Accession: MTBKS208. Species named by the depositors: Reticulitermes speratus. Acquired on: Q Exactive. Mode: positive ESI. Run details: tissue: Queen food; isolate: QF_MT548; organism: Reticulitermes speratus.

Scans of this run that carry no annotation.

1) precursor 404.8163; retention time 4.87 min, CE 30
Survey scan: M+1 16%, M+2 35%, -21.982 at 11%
50.4859 : 24; 54.3661 : 22; 85.3489 : 24; 91.5921 : 100; 127.2034 : 28; 196.5154 : 27; 214.1232 : 29; 318.7943 : 40; 336.8746 : 30; 356.4883 : 31

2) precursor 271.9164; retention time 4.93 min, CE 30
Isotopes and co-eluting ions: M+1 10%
56.9571 : 13; 119.0856 : 32; 208.9554 : 100; 226.9650 : 36; 239.9914 : 18; 251.0030 : 23

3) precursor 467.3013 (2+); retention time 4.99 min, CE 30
73.0290 : 12; 80.0556 : 11; 87.0448 : 8; 89.0605 : 100; 91.5924 : 25; 102.0682 : 22; 133.0861 : 92; 177.1124 : 36; 221.1394 : 9; 715.6422 : 8

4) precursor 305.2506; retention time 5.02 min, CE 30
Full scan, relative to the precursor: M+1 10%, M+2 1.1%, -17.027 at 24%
55.0550 : 1; 69.0707 : 31; 70.0740 : 4; 71.0499 : 3; 83.0863 : 1; 111.1174 : 100; 112.1207 : 21; 199.1695 : 6; 200.1730 : 2

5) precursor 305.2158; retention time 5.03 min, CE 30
55.0550 : 2; 69.0707 : 29; 70.0740 : 4; 71.0499 : 2; 83.0863 : 1; 111.1174 : 100; 112.1206 : 18; 199.1694 : 6; 200.1730 : 2

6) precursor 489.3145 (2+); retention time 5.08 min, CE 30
87.0443 : 13; 89.0604 : 100; 91.5946 : 30; 102.0684 : 13; 133.0863 : 67; 177.1123 : 27; 214.1174 : 10; 603.5005 : 10; 759.6615 : 10; 817.1033 : 10

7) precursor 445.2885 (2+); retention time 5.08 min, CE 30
73.0291 : 8; 89.0607 : 100; 91.5893 : 13; 91.5951 : 18; 102.0681 : 16; 124.0808 : 11; 131.0699 : 8; 133.0862 : 72; 177.1125 : 25; 336.8039 : 14

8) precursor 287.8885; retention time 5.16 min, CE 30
55.0551 : 3; 69.0707 : 53; 70.0741 : 4; 71.0500 : 3; 83.0863 : 2; 89.0603 : 1; 111.1174 : 100; 112.1207 : 11; 199.1693 : 2

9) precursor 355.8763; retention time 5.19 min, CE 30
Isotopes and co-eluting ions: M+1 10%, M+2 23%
50.0313 : 34; 161.0965 : 58; 249.1854 : 100; 278.8334 : 42

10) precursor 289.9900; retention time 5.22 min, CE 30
69.0707 : 40; 70.0739 : 19; 111.1175 : 56; 112.1209 : 43; 113.1243 : 14; 208.9317 : 10; 224.9275 : 100; 226.9274 : 37; 253.8815 : 20; 266.9746 : 31

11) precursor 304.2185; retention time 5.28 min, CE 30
55.0550 : 1; 69.0707 : 27; 70.0740 : 1; 71.0499 : 2; 111.1174 : 100; 112.1207 : 8; 199.1696 : 7

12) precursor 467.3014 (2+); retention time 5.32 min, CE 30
73.0295 : 8; 87.0445 : 19; 89.0606 : 100; 91.5931 : 18; 102.0683 : 12; 119.3475 : 10; 133.0860 : 98; 165.6177 : 8; 177.1127 : 29; 793.2511 : 8

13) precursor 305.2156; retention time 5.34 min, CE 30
55.0550 : 2; 69.0707 : 31; 70.0741 : 3; 71.0499 : 2; 111.1174 : 100; 112.1207 : 19; 199.1693 : 7; 200.1731 : 2

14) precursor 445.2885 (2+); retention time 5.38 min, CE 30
80.0549 : 10; 89.0605 : 100; 91.5938 : 21; 102.0682 : 12; 133.0862 : 79; 155.0996 : 13; 177.1118 : 39; 318.7916 : 10; 336.8032 : 18; 359.0291 : 12

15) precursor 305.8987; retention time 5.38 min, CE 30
55.0550 : 2; 69.0707 : 36; 70.0740 : 16; 71.0499 : 3; 89.0605 : 1; 111.1174 : 100; 112.1207 : 87; 113.1240 : 5; 199.1696 : 3; 200.1729 : 8

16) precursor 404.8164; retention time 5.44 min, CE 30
128.1543 : 27; 148.8235 : 27; 223.0652 : 32; 285.8183 : 42; 299.0626 : 31; 318.7939 : 36; 323.2639 : 31; 324.0902 : 34; 336.8028 : 100; 378.8476 : 33

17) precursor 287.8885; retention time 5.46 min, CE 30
55.0551 : 3; 57.0708 : 1; 69.0707 : 53; 70.0740 : 4; 71.0500 : 3; 83.0864 : 2; 89.0603 : 1; 111.1174 : 100; 112.1206 : 14; 199.1690 : 2

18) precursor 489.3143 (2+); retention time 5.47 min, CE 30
80.0552 : 15; 87.0446 : 16; 89.0606 : 100; 91.5899 : 28; 91.5962 : 20; 102.0682 : 20; 133.0862 : 99; 177.1122 : 36; 505.5152 : 13; 797.7215 : 12

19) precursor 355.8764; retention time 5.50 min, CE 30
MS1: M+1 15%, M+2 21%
55.0289 : 31; 93.9294 : 35; 161.0974 : 63; 177.0910 : 41; 249.1855 : 100; 268.8392 : 40; 348.8194 : 46

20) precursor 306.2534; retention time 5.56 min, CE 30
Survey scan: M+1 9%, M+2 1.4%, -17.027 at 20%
55.0550 : 2; 69.0707 : 38; 70.0741 : 16; 71.0498 : 3; 111.1174 : 100; 112.1207 : 86; 113.1240 : 8; 199.1697 : 3; 200.1730 : 8; 201.1760 : 2

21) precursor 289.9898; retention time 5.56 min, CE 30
69.0708 : 39; 70.0738 : 18; 111.1175 : 49; 112.1206 : 47; 113.1241 : 16; 208.9328 : 15; 224.9274 : 100; 226.9274 : 36; 253.8807 : 19; 266.9756 : 33

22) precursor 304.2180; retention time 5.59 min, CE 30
55.0550 : 1; 69.0707 : 27; 70.0741 : 1; 71.0499 : 2; 111.1174 : 100; 112.1207 : 8; 199.1696 : 7; 200.1730 : 1

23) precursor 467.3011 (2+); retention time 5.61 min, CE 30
73.0290 : 12; 80.0553 : 10; 89.0605 : 100; 91.5928 : 22; 102.0678 : 20; 124.0812 : 19; 133.0862 : 88; 155.0990 : 12; 177.1126 : 38; 827.8880 : 8

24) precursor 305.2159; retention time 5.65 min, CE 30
55.0551 : 2; 69.0707 : 31; 70.0740 : 3; 71.0499 : 3; 83.0862 : 1; 89.0602 : 1; 111.1174 : 100; 112.1207 : 19; 199.1696 : 6; 200.1732 : 2

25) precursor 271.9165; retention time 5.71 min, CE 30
106.0662 : 33; 189.0008 : 30; 208.9552 : 100; 251.0025 : 28

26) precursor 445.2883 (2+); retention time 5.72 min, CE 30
73.0290 : 14; 87.0448 : 12; 89.0603 : 100; 91.5923 : 29; 102.0680 : 12; 111.1171 : 11; 133.0862 : 74; 137.7652 : 8; 177.1123 : 30; 336.8036 : 13

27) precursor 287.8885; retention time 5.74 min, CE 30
55.0551 : 3; 69.0707 : 56; 70.0741 : 4; 71.0499 : 2; 83.0863 : 2; 89.0604 : 1; 111.1174 : 100; 112.1207 : 13; 199.1694 : 2

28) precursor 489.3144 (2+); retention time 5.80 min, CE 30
89.0606 : 100; 91.5924 : 33; 102.0678 : 15; 105.2455 : 8; 112.4518 : 8; 124.0813 : 9; 133.0863 : 86; 177.1119 : 19; 346.7086 : 9; 355.4941 : 10

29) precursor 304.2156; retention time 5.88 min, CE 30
55.0550 : 1; 69.0707 : 27; 70.0740 : 1; 71.0499 : 2; 111.1173 : 100; 112.1206 : 8; 199.1696 : 7; 200.1728 : 1

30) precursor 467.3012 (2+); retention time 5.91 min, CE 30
87.0445 : 13; 89.0606 : 100; 91.5906 : 20; 102.0680 : 9; 107.0705 : 8; 124.0807 : 9; 133.0864 : 79; 155.0990 : 11; 177.1117 : 29; 507.9734 : 8

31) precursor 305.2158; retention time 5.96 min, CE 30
55.0551 : 2; 69.0707 : 29; 70.0741 : 3; 71.0500 : 3; 83.0863 : 1; 111.1174 : 100; 112.1207 : 19; 199.1697 : 6; 200.1732 : 2

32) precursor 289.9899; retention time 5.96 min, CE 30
69.0707 : 48; 70.0740 : 16; 111.1174 : 60; 112.1206 : 47; 208.9320 : 14; 224.9277 : 100; 226.9273 : 33; 244.9370 : 14; 253.8829 : 14; 266.9748 : 30

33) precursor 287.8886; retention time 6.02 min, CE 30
55.0551 : 3; 69.0707 : 56; 70.0740 : 4; 71.0499 : 3; 83.0864 : 2; 89.0604 : 1; 111.1174 : 100; 112.1208 : 11; 199.1697 : 2

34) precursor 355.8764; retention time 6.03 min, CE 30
98.1219 : 36; 161.0962 : 100; 177.0906 : 66; 214.1009 : 46; 246.2818 : 37; 247.7905 : 42; 249.1846 : 86; 308.8996 : 80; 318.7430 : 43

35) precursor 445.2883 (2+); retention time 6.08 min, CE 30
80.0551 : 10; 87.0446 : 19; 89.0607 : 100; 91.5934 : 13; 102.0682 : 11; 133.0863 : 77; 155.0991 : 12; 177.1122 : 26; 221.1393 : 11; 359.0299 : 11

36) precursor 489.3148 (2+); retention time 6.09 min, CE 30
73.0290 : 12; 80.0554 : 10; 87.0448 : 16; 89.0606 : 100; 91.5927 : 38; 102.0680 : 14; 133.0862 : 77; 177.1122 : 23; 244.5057 : 9; 785.8356 : 9

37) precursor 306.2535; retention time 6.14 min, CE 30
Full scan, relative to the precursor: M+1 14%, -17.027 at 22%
55.0551 : 2; 69.0707 : 35; 70.0740 : 15; 71.0500 : 3; 111.1174 : 100; 112.1207 : 81; 113.1240 : 9; 199.1697 : 3; 200.1732 : 7; 201.1755 : 2

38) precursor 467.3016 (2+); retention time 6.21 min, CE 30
73.0289 : 9; 87.0450 : 13; 89.0606 : 100; 90.0636 : 11; 91.5894 : 16; 91.5953 : 17; 102.0683 : 16; 133.0863 : 84; 152.7266 : 8; 177.1124 : 27

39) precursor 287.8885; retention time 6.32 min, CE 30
55.0550 : 3; 57.0709 : 1; 69.0707 : 53; 70.0741 : 3; 71.0499 : 3; 83.0863 : 2; 89.0604 : 1; 111.1174 : 100; 112.1207 : 12; 199.1703 : 2

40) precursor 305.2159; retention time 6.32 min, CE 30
55.0550 : 2; 69.0707 : 29; 70.0741 : 3; 71.0499 : 2; 89.0604 : 1; 111.1174 : 100; 112.1207 : 18; 199.1694 : 6; 200.1733 : 2

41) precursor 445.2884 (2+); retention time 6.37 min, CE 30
80.0555 : 10; 87.0449 : 10; 89.0605 : 100; 91.5944 : 23; 133.0860 : 74; 149.1177 : 10; 177.1123 : 24; 221.1385 : 11; 336.8045 : 20; 359.0315 : 10

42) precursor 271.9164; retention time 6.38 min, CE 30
87.0455 : 26; 119.0865 : 38; 131.1310 : 23; 189.0006 : 48; 208.9554 : 100; 226.9660 : 85; 251.0022 : 41

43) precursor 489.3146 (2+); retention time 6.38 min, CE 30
80.0549 : 12; 87.0447 : 20; 89.0605 : 89; 91.5905 : 21; 91.5963 : 18; 102.0682 : 18; 133.0862 : 100; 177.1127 : 17; 690.4455 : 11; 960.2359 : 13

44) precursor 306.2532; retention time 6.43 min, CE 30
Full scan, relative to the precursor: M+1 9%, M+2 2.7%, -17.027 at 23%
55.0550 : 2; 69.0707 : 36; 70.0740 : 17; 71.0499 : 3; 111.1174 : 100; 112.1207 : 84; 113.1241 : 8; 199.1695 : 4; 200.1730 : 9; 201.1755 : 2

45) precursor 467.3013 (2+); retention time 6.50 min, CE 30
80.0552 : 11; 87.0450 : 12; 89.0606 : 100; 91.5926 : 19; 102.0681 : 16; 133.0863 : 87; 177.1127 : 33; 725.1950 : 9; 775.8018 : 9; 845.9354 : 9

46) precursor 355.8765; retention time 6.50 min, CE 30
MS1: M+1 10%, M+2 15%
109.9660 : 41; 161.0969 : 83; 177.0904 : 43; 216.8425 : 45; 229.2103 : 42; 246.2610 : 47; 249.1861 : 100; 309.1678 : 52

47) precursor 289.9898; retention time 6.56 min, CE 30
69.0707 : 47; 70.0739 : 27; 111.1172 : 85; 112.1207 : 54; 113.1241 : 24; 208.9322 : 24; 224.9276 : 100; 226.9278 : 31; 253.8810 : 20; 266.9756 : 24

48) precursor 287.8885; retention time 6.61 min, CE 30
55.0551 : 3; 69.0707 : 54; 70.0740 : 4; 71.0498 : 3; 83.0862 : 2; 111.1174 : 100; 112.1206 : 12; 199.1692 : 2

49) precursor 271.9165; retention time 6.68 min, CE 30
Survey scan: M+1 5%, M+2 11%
83.0871 : 20; 109.1020 : 23; 138.1122 : 19; 181.2158 : 21; 189.0006 : 35; 201.0808 : 22; 206.1166 : 20; 208.9555 : 100; 251.0031 : 21

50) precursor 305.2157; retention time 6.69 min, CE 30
55.0551 : 1; 69.0707 : 31; 70.0741 : 4; 71.0499 : 3; 111.1174 : 100; 112.1207 : 20; 199.1695 : 7; 200.1733 : 2

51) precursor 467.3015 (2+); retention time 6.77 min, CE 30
73.0293 : 10; 87.0448 : 13; 89.0605 : 100; 91.5903 : 16; 102.0677 : 15; 124.0807 : 10; 131.0704 : 11; 133.0861 : 71; 155.0991 : 11; 177.1125 : 34

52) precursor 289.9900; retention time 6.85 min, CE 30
69.0709 : 32; 70.0739 : 20; 111.1174 : 55; 112.1206 : 41; 113.1240 : 14; 208.9324 : 19; 224.9273 : 100; 226.9272 : 28; 253.8815 : 13; 266.9757 : 28

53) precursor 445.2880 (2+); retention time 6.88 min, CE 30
73.0291 : 9; 80.0554 : 16; 87.0443 : 11; 89.0606 : 100; 91.5908 : 23; 91.5965 : 13; 102.0683 : 13; 133.0863 : 60; 155.0992 : 11; 177.1125 : 29

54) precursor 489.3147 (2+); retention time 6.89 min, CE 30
87.0447 : 9; 89.0605 : 100; 91.5947 : 29; 102.0676 : 8; 124.0811 : 14; 133.0862 : 79; 177.1125 : 21; 254.3518 : 8; 464.3249 : 8; 666.3441 : 9

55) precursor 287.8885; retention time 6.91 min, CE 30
55.0551 : 3; 57.0709 : 1; 69.0707 : 54; 70.0741 : 4; 71.0499 : 3; 83.0862 : 2; 89.0604 : 1; 111.1175 : 100; 112.1208 : 11; 199.1698 : 2

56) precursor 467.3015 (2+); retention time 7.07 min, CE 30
80.0552 : 13; 87.0449 : 7; 89.0605 : 100; 91.5905 : 13; 91.5964 : 10; 102.0678 : 10; 133.0864 : 90; 134.0895 : 9; 155.0992 : 11; 177.1119 : 27

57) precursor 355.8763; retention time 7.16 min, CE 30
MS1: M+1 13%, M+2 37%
57.9544 : 55; 85.9442 : 57; 161.0963 : 57; 177.0912 : 85; 181.1058 : 57; 245.0845 : 63; 249.1861 : 100

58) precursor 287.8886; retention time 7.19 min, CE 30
55.0551 : 3; 69.0708 : 54; 70.0741 : 4; 71.0499 : 3; 83.0866 : 2; 89.0605 : 1; 111.1174 : 100; 112.1207 : 12; 199.1695 : 2

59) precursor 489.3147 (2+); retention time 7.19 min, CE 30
73.0290 : 10; 87.0447 : 14; 89.0605 : 100; 91.5893 : 18; 91.5946 : 22; 102.0681 : 14; 133.0863 : 83; 149.1169 : 11; 177.1126 : 28; 199.1257 : 10

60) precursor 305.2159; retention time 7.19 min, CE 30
55.0551 : 2; 69.0707 : 31; 70.0741 : 3; 71.0499 : 2; 83.0863 : 1; 89.0606 : 1; 111.1174 : 100; 112.1207 : 19; 199.1697 : 7; 200.1730 : 2

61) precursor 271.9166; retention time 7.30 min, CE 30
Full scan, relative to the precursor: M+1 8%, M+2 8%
86.0833 : 19; 106.0660 : 29; 107.0864 : 18; 119.0854 : 27; 171.9586 : 17; 189.0012 : 29; 208.9552 : 100; 226.9654 : 35

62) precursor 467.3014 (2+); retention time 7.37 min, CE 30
87.0448 : 11; 89.0606 : 100; 91.5922 : 19; 102.0682 : 13; 107.0713 : 6; 124.0809 : 7; 133.0861 : 73; 149.1158 : 5; 177.1127 : 29; 785.9489 : 6

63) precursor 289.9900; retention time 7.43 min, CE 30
69.0706 : 46; 70.0739 : 11; 111.1175 : 51; 112.1204 : 34; 113.1240 : 17; 208.9327 : 15; 224.9276 : 100; 226.9277 : 19; 253.8811 : 20; 266.9743 : 24

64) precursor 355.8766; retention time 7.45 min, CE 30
162.0912 : 11; 174.1321 : 9; 177.0915 : 10; 180.1023 : 68; 198.1134 : 16; 208.0971 : 100; 209.1010 : 20; 226.1075 : 91; 249.1852 : 17; 268.1539 : 17

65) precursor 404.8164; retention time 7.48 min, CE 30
54.3718 : 36; 67.1706 : 35; 78.3936 : 37; 91.5904 : 45; 91.5951 : 64; 124.9281 : 42; 128.2067 : 52; 242.4993 : 43; 336.8026 : 100; 368.8730 : 50

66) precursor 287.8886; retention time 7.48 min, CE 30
55.0550 : 3; 69.0707 : 54; 70.0740 : 4; 71.0499 : 2; 83.0863 : 2; 89.0604 : 1; 111.1174 : 100; 112.1207 : 13; 199.1700 : 2

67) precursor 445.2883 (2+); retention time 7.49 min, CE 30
80.0550 : 13; 89.0606 : 100; 91.5932 : 33; 124.0809 : 14; 133.0861 : 86; 155.0997 : 14; 177.1118 : 27; 221.1388 : 14; 336.8030 : 14; 724.1176 : 12

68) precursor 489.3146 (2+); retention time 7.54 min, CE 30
73.0288 : 12; 87.0448 : 16; 88.5643 : 9; 89.0606 : 100; 91.5931 : 24; 102.0679 : 17; 133.0862 : 79; 177.1118 : 34; 189.7627 : 9; 221.1391 : 10

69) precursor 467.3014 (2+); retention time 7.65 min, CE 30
80.0552 : 8; 87.0449 : 8; 89.0606 : 100; 91.5902 : 8; 102.0681 : 8; 124.0812 : 12; 133.0863 : 86; 177.1127 : 31; 199.1259 : 14; 245.9803 : 8

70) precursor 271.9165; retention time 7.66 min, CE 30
106.0660 : 26; 119.0862 : 22; 189.0017 : 35; 208.9550 : 100; 226.9660 : 26; 253.2781 : 18; 263.7550 : 16

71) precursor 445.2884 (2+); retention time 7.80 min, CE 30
73.0293 : 14; 87.0447 : 9; 89.0605 : 100; 91.5893 : 13; 91.5949 : 23; 133.0862 : 76; 155.0990 : 14; 177.1124 : 22; 203.1278 : 14; 336.8017 : 16

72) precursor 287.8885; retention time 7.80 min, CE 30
55.0551 : 3; 69.0707 : 53; 70.0740 : 4; 71.0499 : 2; 83.0863 : 2; 89.0604 : 1; 111.1174 : 100; 112.1207 : 12; 199.1698 : 2

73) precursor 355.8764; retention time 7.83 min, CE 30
97.1222 : 45; 161.0968 : 74; 171.1008 : 57; 249.1851 : 100

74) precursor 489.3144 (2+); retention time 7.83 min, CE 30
73.0290 : 12; 78.0229 : 11; 80.0550 : 14; 87.0450 : 17; 89.0606 : 100; 91.5940 : 40; 133.0862 : 94; 177.1130 : 35; 202.7486 : 10; 848.4150 : 11

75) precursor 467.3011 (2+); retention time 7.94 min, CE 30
73.0291 : 10; 87.0447 : 12; 89.0605 : 100; 91.5908 : 22; 102.0678 : 16; 124.0808 : 12; 133.0862 : 80; 134.0903 : 8; 155.0988 : 9; 177.1118 : 31

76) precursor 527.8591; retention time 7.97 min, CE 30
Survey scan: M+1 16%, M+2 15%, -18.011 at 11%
54.0136 : 72; 75.9700 : 78; 77.0289 : 90; 504.7169 : 100

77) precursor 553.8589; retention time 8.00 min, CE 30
78.1136 : 77; 109.0080 : 87; 121.0793 : 100; 134.8386 : 91; 279.1281 : 94

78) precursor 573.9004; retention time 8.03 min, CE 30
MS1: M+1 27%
85.8746 : 81; 102.9888 : 83; 112.8826 : 79; 372.3147 : 100

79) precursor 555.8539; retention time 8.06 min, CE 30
198.1712 : 85; 208.0685 : 100; 262.1426 : 89; 345.7647 : 81

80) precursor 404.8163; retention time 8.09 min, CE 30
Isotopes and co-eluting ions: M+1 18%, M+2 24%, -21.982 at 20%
53.3018 : 43; 54.5278 : 40; 55.5494 : 36; 56.1409 : 37; 81.1969 : 40; 91.5930 : 100; 127.6016 : 41; 199.0259 : 51; 336.8023 : 75

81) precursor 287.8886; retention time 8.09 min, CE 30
55.0551 : 3; 69.0707 : 54; 70.0740 : 3; 71.0500 : 3; 83.0865 : 2; 89.0604 : 1; 111.1174 : 100; 112.1207 : 12; 199.1700 : 2

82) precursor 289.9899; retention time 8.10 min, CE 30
69.0708 : 42; 70.0742 : 17; 111.1176 : 71; 112.1209 : 40; 113.1240 : 9; 208.9327 : 13; 224.9275 : 100; 226.9282 : 26; 253.8804 : 13; 266.9747 : 28

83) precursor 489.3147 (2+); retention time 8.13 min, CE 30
73.0290 : 21; 80.0552 : 13; 87.0449 : 14; 89.0605 : 100; 91.5935 : 43; 102.0683 : 17; 124.0810 : 13; 133.0860 : 82; 155.0997 : 14; 177.1126 : 19

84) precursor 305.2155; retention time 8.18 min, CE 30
55.0550 : 1; 69.0707 : 30; 70.0740 : 3; 71.0499 : 2; 111.1174 : 100; 112.1207 : 20; 199.1695 : 6; 200.1729 : 2

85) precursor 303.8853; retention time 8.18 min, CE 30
55.0550 : 1; 69.0707 : 26; 71.0499 : 2; 111.1173 : 100; 199.1696 : 7

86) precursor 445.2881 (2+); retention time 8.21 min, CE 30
89.0604 : 100; 91.5914 : 16; 102.0681 : 13; 124.0805 : 13; 133.0859 : 60; 177.1124 : 26; 318.7923 : 9; 336.8028 : 9; 381.8013 : 10; 773.5917 : 11

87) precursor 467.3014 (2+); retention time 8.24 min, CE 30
80.0552 : 15; 87.0446 : 9; 89.0606 : 100; 91.5906 : 17; 133.0862 : 70; 155.0990 : 8; 177.1126 : 22; 471.2404 : 8; 557.4652 : 8; 758.1781 : 8

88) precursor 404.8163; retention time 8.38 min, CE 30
50.9079 : 23; 52.6059 : 28; 68.7571 : 27; 78.4111 : 28; 91.5920 : 67; 94.5520 : 25; 245.6631 : 29; 318.7933 : 60; 336.8026 : 100

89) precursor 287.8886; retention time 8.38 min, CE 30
55.0551 : 3; 69.0707 : 55; 70.0741 : 4; 71.0500 : 3; 83.0863 : 2; 89.0604 : 2; 111.1174 : 100; 112.1207 : 13; 199.1689 : 2

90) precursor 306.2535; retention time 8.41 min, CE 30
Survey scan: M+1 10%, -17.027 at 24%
55.0551 : 2; 69.0707 : 40; 70.0741 : 17; 71.0499 : 3; 111.1174 : 100; 112.1207 : 88; 113.1239 : 8; 199.1696 : 4; 200.1729 : 8; 201.1761 : 3

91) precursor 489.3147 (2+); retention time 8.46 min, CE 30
80.0547 : 12; 87.0445 : 18; 89.0605 : 100; 91.5888 : 14; 91.5949 : 26; 108.1505 : 11; 133.0864 : 75; 177.1126 : 30; 366.8475 : 10; 420.3506 : 11

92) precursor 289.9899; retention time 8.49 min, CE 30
69.0708 : 50; 70.0741 : 14; 111.1172 : 70; 112.1206 : 42; 113.1238 : 18; 208.9328 : 16; 224.9274 : 100; 226.9282 : 23; 253.8817 : 21; 266.9755 : 30

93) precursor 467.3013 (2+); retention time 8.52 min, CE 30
73.0291 : 10; 87.0445 : 12; 89.0605 : 100; 91.5913 : 21; 102.0680 : 10; 124.0811 : 12; 133.0864 : 78; 149.1184 : 8; 177.1123 : 23; 356.9647 : 8

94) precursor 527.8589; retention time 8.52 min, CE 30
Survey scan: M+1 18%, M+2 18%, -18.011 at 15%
117.1027 : 96; 293.6779 : 84; 360.3303 : 100; 391.1941 : 88

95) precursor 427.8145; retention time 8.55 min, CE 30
66.0982 : 89; 104.1441 : 100; 188.8403 : 100; 247.7428 : 99

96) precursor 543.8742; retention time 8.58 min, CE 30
61.5771 : 48; 62.2316 : 49; 71.5196 : 52; 91.5922 : 100; 140.2804 : 63; 148.7476 : 58; 152.2851 : 60; 320.7468 : 75; 439.1213 : 63

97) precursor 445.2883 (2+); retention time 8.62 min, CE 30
87.0445 : 15; 89.0606 : 100; 91.5945 : 25; 102.0681 : 16; 133.0863 : 80; 134.0898 : 12; 177.1116 : 30; 203.1273 : 12; 336.8021 : 16; 359.0299 : 18

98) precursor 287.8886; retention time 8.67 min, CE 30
55.0551 : 3; 69.0707 : 55; 70.0741 : 4; 71.0499 : 3; 83.0863 : 2; 89.0604 : 1; 111.1174 : 100; 112.1207 : 12; 199.1697 : 2

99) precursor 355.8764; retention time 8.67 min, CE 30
80.8839 : 49; 92.9247 : 40; 106.1079 : 45; 113.0916 : 46; 116.1091 : 44; 161.0968 : 85; 249.1846 : 100

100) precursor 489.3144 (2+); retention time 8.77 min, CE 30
87.0450 : 12; 89.0605 : 100; 91.5907 : 25; 133.0864 : 69; 134.0895 : 11; 177.1125 : 34; 236.8402 : 10; 362.3424 : 11; 690.5576 : 12; 750.0010 : 11
